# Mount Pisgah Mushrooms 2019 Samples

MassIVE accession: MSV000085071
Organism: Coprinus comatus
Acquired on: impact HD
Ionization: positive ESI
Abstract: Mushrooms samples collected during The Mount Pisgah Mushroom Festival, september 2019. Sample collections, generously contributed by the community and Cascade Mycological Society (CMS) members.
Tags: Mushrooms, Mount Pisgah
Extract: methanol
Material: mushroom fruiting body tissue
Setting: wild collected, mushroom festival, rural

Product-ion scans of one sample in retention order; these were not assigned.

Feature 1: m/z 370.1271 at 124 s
178.0520, 1000
238.0777, 456
179.0541, 114
239.0772, 60
206.0499, 58
129.0769, 30
127.0616, 24
135.0047, 21

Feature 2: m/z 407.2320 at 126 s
230.1223, 1000
323.1861, 826
164.0861, 415
212.1106, 390
196.1139, 332
371.2083, 296
86.0661, 214
353.1968, 183
324.1903, 172
194.0982, 126
210.0947, 125
389.2201, 125
231.1277, 110
200.1085, 108
245.1684, 76
168.0799, 75
170.0952, 75
325.1974, 74
258.1232, 73
96.0170, 69
277.1782, 68
337.1979, 67
128.0806, 67
213.1142, 62
144.0419, 60
248.1349, 58
335.1838, 57
276.1324, 57
195.1022, 48
126.0283, 46
154.1039, 45
127.0126, 43
136.0506, 43
354.1966, 43
122.0306, 42
372.2115, 42

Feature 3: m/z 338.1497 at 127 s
292.1415, 1000
293.1454, 107
181.0898, 101
175.0550, 93
193.0675, 75
136.0505, 73
151.0519, 65
203.0469, 56
221.0626, 43
131.0591, 42
84.0505, 40
144.0587, 36
110.0090, 31
135.0868, 31
228.1200, 31
183.0713, 30
222.1348, 28
238.1003, 28
338.1461, 28
274.1303, 24
111.0162, 24
110.0483, 24
180.0780, 24
232.1134, 23
294.1481, 23
133.0408, 22
256.1190, 22
246.1297, 21
70.0342, 21
119.0585, 20
121.0394, 20
158.0625, 20

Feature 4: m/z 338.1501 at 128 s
292.1414, 1000
293.1464, 149
181.0892, 112
175.0556, 86
193.0661, 79
136.0509, 74
221.0669, 65
133.0416, 63
203.0510, 62
120.0524, 50
71.0387, 50
151.0496, 50
144.0564, 46
246.1328, 46
84.0510, 42
338.1530, 40
276.0986, 39
179.0489, 37
211.0888, 35
130.0384, 34
222.1370, 34
147.0574, 34
177.0709, 33
336.1405, 33
192.0832, 31
185.0764, 31
204.0509, 31
105.0436, 30
110.0333, 29
227.0717, 29
134.0773, 27
205.0711, 26
236.0829, 26
158.0760, 26
111.0187, 25
91.0291, 25

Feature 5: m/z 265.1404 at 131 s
120.0547, 1000
116.0437, 157
103.0257, 125
72.0496, 123
166.0640, 50
70.0323, 46
121.0585, 44
105.0429, 35
131.0241, 31
84.9283, 30
122.0706, 23
91.0244, 21

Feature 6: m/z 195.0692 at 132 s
138.0419, 1000
195.0693, 292
110.0450, 125
123.0167, 94
147.0202, 84
139.0441, 82
165.0317, 77
91.0252, 35
179.0089, 34
83.0291, 30
109.0130, 27
135.0200, 23
124.0189, 21

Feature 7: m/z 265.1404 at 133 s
120.0547, 1000
116.0442, 216
72.0488, 198
121.0579, 117
103.0266, 106
70.0321, 64
166.0654, 42
131.0237, 30
238.1028, 29
105.0416, 22
136.0373, 21

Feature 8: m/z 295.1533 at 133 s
136.0513, 1000
119.0227, 223
91.0249, 181
137.0545, 67
140.0481, 47
118.0389, 26
120.0268, 26
121.0396, 26
107.0221, 24

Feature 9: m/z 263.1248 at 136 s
120.0547, 1000
116.0442, 239
103.0267, 118
121.0576, 82
84.9978, 78
70.0335, 53
105.0044, 26
160.0537, 26
238.1032, 25

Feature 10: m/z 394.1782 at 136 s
394.1784, 1000
376.1689, 505
105.0420, 428
377.1704, 146
250.0932, 99
134.0724, 86
240.0855, 70
120.0535, 58
180.0806, 53
111.0165, 51
240.1202, 51
116.0429, 50
144.0562, 49
165.0344, 49
129.0773, 47
70.0302, 43
212.0868, 43
302.1124, 42
137.0356, 39
293.1173, 39
228.0858, 39
238.1015, 38
148.0892, 37
127.0094, 37
220.0944, 36
270.1367, 36
86.0650, 36
103.0265, 36
241.0894, 36
188.0504, 35
258.0919, 34
132.0580, 34
123.0289, 33
110.0398, 32
203.0494, 32
239.1033, 31

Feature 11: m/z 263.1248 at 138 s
120.0548, 1000
116.0443, 255
103.0265, 105
121.0585, 83
160.0531, 69
70.0339, 46
84.9990, 41
132.0566, 26
91.0256, 22

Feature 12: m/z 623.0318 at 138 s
623.0318, 1000
540.0042, 876
477.9841, 380
558.0143, 284
393.9624, 190
475.9890, 185
455.9844, 183
413.9709, 128
415.9657, 119
331.9440, 97
541.0041, 87
351.9503, 81
457.9788, 57
289.9304, 50
353.9464, 46
269.9215, 44
291.9262, 42

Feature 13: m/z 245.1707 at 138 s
86.0656, 1000
84.0494, 211
200.0521, 196
105.0426, 159
154.0438, 126
228.0481, 112
127.0066, 102
120.0562, 99
144.0558, 92
84.9967, 89
129.0767, 77
132.0754, 77
155.0441, 70
84.0146, 69
157.0766, 62
243.0809, 62
130.0406, 61
133.0810, 57
238.1050, 55
91.0245, 53
121.0749, 53
124.0148, 53
136.9950, 53
188.0652, 51
110.0443, 49
116.0283, 47
107.0576, 46
203.0612, 44
111.0174, 43
143.0632, 43
143.0182, 42
173.0567, 42
168.0624, 40
142.0663, 39
82.0335, 39
174.0620, 39

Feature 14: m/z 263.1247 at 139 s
120.0546, 1000
116.0440, 235
103.0261, 102
121.0589, 72
70.0328, 71
84.0508, 21
144.0576, 21

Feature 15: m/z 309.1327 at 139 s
84.0506, 1000
180.0450, 598
245.1131, 271
263.1245, 170
192.0462, 96
137.0354, 65
218.1001, 60
309.1317, 48
181.0477, 44
85.0535, 33
264.1201, 29
246.1140, 28
228.0861, 24
151.0164, 22

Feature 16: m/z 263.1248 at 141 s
120.0546, 1000
116.0443, 255
103.0268, 113
121.0580, 76
70.0331, 59

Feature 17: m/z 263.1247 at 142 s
120.0548, 1000
116.0443, 252
103.0263, 136
121.0583, 77
70.0330, 72
216.0960, 24
93.0415, 21

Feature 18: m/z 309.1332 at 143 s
262.1662, 1000
263.1701, 305
202.0677, 237
84.0500, 203
245.0779, 171
158.0730, 104
180.0814, 103
290.1633, 97
263.0870, 77
180.0448, 70
280.1797, 67
245.1155, 58
110.0438, 56
129.0750, 56
244.1535, 50
136.0526, 49
153.0188, 49
135.0691, 44
144.0561, 41
164.0490, 38
156.0544, 37
86.0673, 36
218.0561, 32
291.1601, 31
177.1064, 31
238.1038, 29
135.9915, 28
174.0720, 28
120.0533, 28
162.0335, 28
70.0333, 27
151.0140, 27
267.1086, 26
105.0412, 25
184.1159, 25
130.0399, 25

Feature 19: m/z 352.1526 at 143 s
178.0521, 1000
136.0380, 649
220.1013, 330
238.0771, 321
129.0764, 95
202.0903, 94
179.0559, 88
110.0434, 75
241.1380, 72
246.1333, 69
86.0660, 67
120.0550, 63
84.0517, 50
185.0632, 50
206.0506, 47
192.0798, 43
290.1224, 41
111.0152, 40
194.0976, 38
158.0715, 38
148.0400, 38
105.0401, 37
153.0790, 37
245.0742, 36
307.1600, 35
70.0321, 34
137.0363, 34
110.0065, 33
220.0464, 33
116.0436, 33
84.0123, 33
214.1246, 32
350.1658, 32
194.0615, 31
152.0489, 31
203.0544, 31

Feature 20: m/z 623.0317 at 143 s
623.0316, 1000
540.0037, 982
477.9850, 373
558.0148, 309
393.9642, 196
455.9807, 184
475.9914, 174
415.9673, 127
413.9721, 114
541.0065, 98
331.9405, 96
457.9754, 61
289.9342, 59
351.9503, 52
125.9661, 52
373.9579, 47
478.9879, 46
287.9360, 45
559.0176, 45
353.9474, 42

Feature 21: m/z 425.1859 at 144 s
264.1088, 1000
341.1388, 664
389.1617, 583
116.0444, 267
198.0723, 205
120.0545, 200
246.0986, 163
265.1124, 163
263.1241, 155
342.1421, 128
407.1712, 124
390.1672, 123
144.0570, 108
228.0856, 96
247.1000, 92
242.0856, 84
70.0328, 84
171.0600, 76
186.0834, 76
184.0705, 69
162.0705, 68
343.1501, 66
282.1181, 60
210.0734, 57
371.1527, 52
200.0892, 49
114.0278, 48
213.1049, 47
202.0683, 45
102.0280, 43
248.1063, 42
86.0668, 42
199.0713, 42
269.1927, 42
244.0828, 41
266.1197, 41

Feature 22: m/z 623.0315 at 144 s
623.0311, 1000
540.0034, 871
477.9857, 324
558.0155, 267
475.9872, 195
393.9627, 140
455.9806, 140
413.9706, 113
415.9663, 110
541.0110, 77
351.9507, 77
331.9443, 72
457.9770, 50

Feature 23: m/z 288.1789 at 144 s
129.0770, 1000
144.0557, 233
142.0636, 211
130.0400, 180
86.0665, 170
103.0255, 162
170.0396, 160
158.0596, 153
244.1195, 148
72.0492, 145
107.0215, 127
111.0167, 120
159.0688, 118
131.0230, 116
82.0337, 113
184.0925, 102
160.0529, 95
180.0793, 90
212.0895, 89
230.0981, 89
238.1011, 88
110.0413, 85
84.0505, 78
105.0415, 77
110.0680, 74
172.0562, 73
167.0563, 72
270.0960, 72
70.0320, 69
196.0967, 68
252.0864, 68
224.0908, 66
253.0854, 66
182.0791, 65
159.0430, 64
240.0879, 63

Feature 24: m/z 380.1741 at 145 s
178.0294, 1000
234.0957, 551
251.1239, 398
317.1383, 322
179.0329, 99
235.0990, 89
289.1424, 75
318.1427, 71
166.0286, 70
152.0835, 55
252.1265, 51
363.1458, 41
362.1607, 37
110.0432, 34
124.0862, 30
136.0504, 29
220.0917, 27
84.0139, 26
380.1742, 26
84.0514, 23
238.1025, 21
129.0766, 20

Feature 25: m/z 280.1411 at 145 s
84.9983, 1000
105.0427, 300
91.0242, 282
134.0717, 266
280.1407, 164
144.0785, 126
221.0634, 108
120.0551, 53
129.0519, 52
110.0441, 43
86.0017, 37
84.0493, 31
117.0420, 27
136.0508, 26
238.1041, 25
129.0763, 24
137.0217, 23
148.0513, 22
95.0565, 22
133.0750, 21
79.0243, 21

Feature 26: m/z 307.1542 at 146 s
288.1467, 1000
144.0569, 836
289.1502, 221
260.1486, 92
145.0610, 75
176.0714, 56
133.0638, 55
120.0557, 33
158.0616, 31
117.0436, 29
84.0504, 28
110.0439, 28
261.1530, 23
190.0654, 22

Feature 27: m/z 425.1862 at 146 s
264.1084, 1000
341.1396, 817
389.1622, 685
120.0547, 307
116.0452, 273
246.0974, 234
342.1422, 217
263.1251, 194
198.0750, 177
265.1120, 173
390.1669, 153
343.1520, 142
247.1032, 127
244.0815, 125
407.1765, 115
228.0856, 110
86.0662, 109
136.0513, 108
144.0578, 103
248.1127, 101
129.0774, 101
156.0588, 98
171.0596, 86
199.0753, 85
84.0499, 84
70.0319, 80
202.0659, 78
162.0705, 76
238.1039, 75
91.0257, 75
371.1542, 72
230.0978, 71
242.0874, 67
192.0455, 65
186.0737, 64
229.1340, 60

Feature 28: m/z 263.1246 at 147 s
192.0462, 1000
120.0548, 603
116.0441, 140
180.0450, 81
248.1124, 81
103.0261, 72
137.0353, 57
193.0496, 51
121.0578, 47
165.0329, 45
163.0172, 40
70.0331, 36
177.0218, 34

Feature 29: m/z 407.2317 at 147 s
230.1218, 1000
323.1858, 844
164.0851, 445
212.1104, 328
353.1974, 225
196.1145, 209
371.2096, 208
324.1879, 197
210.0946, 175
86.0665, 163
231.1267, 132
258.1200, 103
194.0989, 103
360.1349, 87
389.2185, 72
165.0888, 71
96.0157, 70
245.1702, 70
354.2008, 68
168.0797, 65
120.0541, 63
372.2091, 61
240.1078, 57
277.1780, 52
200.1083, 50
138.0317, 49
213.1152, 47
128.0816, 45
264.1096, 44
262.0686, 42
248.1342, 41
335.1871, 39
178.1034, 37
98.0672, 36
111.0170, 35
170.0975, 35

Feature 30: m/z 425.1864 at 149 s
264.1094, 1000
341.1389, 617
389.1633, 435
116.0439, 272
198.0721, 235
120.0546, 201
246.0979, 157
263.1254, 156
265.1131, 147
390.1642, 118
342.1430, 116
132.0566, 106
144.0566, 98
228.0838, 98
407.1731, 92
171.0573, 90
129.0787, 80
247.1024, 77
84.0510, 76
214.1256, 75
114.0277, 72
136.0528, 70
371.1509, 65
86.0673, 60
244.0797, 58
162.0700, 57
166.0639, 57
145.0619, 53
194.0623, 52
210.0714, 52
202.0680, 50
273.1026, 49
91.0237, 48
213.1069, 48
242.0869, 45
70.0332, 42
